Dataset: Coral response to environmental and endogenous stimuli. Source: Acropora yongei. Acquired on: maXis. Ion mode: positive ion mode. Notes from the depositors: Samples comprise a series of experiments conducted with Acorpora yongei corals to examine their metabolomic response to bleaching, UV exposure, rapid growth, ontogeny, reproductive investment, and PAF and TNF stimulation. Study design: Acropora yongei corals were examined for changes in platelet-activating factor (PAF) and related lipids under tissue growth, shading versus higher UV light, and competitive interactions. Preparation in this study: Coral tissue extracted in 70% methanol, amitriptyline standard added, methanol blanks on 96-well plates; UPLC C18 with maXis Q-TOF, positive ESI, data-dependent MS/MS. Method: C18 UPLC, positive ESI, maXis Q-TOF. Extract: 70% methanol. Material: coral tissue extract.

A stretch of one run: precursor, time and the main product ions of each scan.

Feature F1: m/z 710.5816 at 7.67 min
mz_array: [652.3954, 518.8296, 380.2361, 379.3317, 379.2317, 378.3336, 375.2981, 356.2249, 355.2245, 345.1773]
intensity_array: [9, 9, 9, 22, 22, 48, 11, 24, 100, 9]

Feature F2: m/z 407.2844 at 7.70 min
mz_array: [318.2092, 297.1554, 295.1528, 288.2317, 269.8861, 223.0723, 149.0913, 145.1015, 145.0224, 107.0480]
intensity_array: [63, 71, 100, 65, 72, 69, 66, 67, 71, 63]

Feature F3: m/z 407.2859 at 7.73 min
mz_array: [337.2223, 309.1368, 295.1550, 281.1745, 278.9120, 251.1239, 222.1755, 169.0980, 149.0193, 137.1000]
intensity_array: [51, 45, 100, 53, 47, 62, 48, 44, 44, 63]

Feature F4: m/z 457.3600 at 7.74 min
mz_array: [419.2478, 399.2640, 372.1548, 331.2170, 308.3500, 299.2000, 295.1917, 195.0966, 176.9880, 116.0702]
intensity_array: [78, 98, 78, 80, 78, 80, 88, 91, 84, 100]

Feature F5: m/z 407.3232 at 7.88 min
mz_array: [349.2115, 297.2564, 281.1716, 217.1995, 135.1166, 129.0699, 121.1011, 119.0851, 107.0817, 105.0692]
intensity_array: [85, 55, 65, 73, 96, 100, 66, 92, 68, 55]

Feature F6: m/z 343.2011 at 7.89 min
mz_array: [261.1309, 203.0683, 201.0852, 193.0565, 186.0476, 185.1312, 153.0238, 145.0393, 121.1062, 117.0684]
intensity_array: [43, 80, 41, 68, 42, 50, 100, 41, 41, 42]

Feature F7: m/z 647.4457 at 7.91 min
mz_array: [647.4481, 409.2919, 365.2112, 362.2115, 361.2037, 344.1946, 343.1944, 322.8585, 253.1366, 123.0747]
intensity_array: [14, 9, 8, 17, 35, 36, 100, 11, 8, 9]

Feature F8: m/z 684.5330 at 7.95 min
mz_array: [663.4780, 533.8371, 457.8606, 345.9248, 298.2181, 203.1052, 177.1577, 121.1090, 119.0807, 117.0673]
intensity_array: [88, 100, 77, 84, 78, 83, 77, 89, 88, 80]

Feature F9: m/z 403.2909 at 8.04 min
mz_array: [386.2737, 385.2699, 364.2892, 363.2888, 288.1565, 273.1436, 184.0733, 179.1392, 148.1253, 147.1194]
intensity_array: [22, 100, 19, 24, 12, 41, 12, 11, 12, 11]

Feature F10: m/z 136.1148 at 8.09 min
mz_array: [134.0969, 131.8838, 122.0917, 121.0879, 120.0817, 119.0911, 117.0604, 107.0682, 106.0645, 91.0532]
intensity_array: [42, 14, 27, 100, 54, 18, 15, 14, 26, 18]

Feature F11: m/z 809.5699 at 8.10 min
mz_array: [637.2981, 430.2706, 429.2560, 428.2432, 427.2461, 419.3322, 404.3090, 403.2868, 370.7997, 184.0753]
intensity_array: [28, 43, 39, 28, 100, 20, 20, 57, 20, 55]

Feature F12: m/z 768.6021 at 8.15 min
mz_array: [765.5780, 497.2723, 409.2233, 396.1685, 384.2612, 345.9358, 337.2809, 226.9563, 184.0754, 150.1284]
intensity_array: [23, 16, 16, 20, 19, 15, 16, 22, 100, 15]
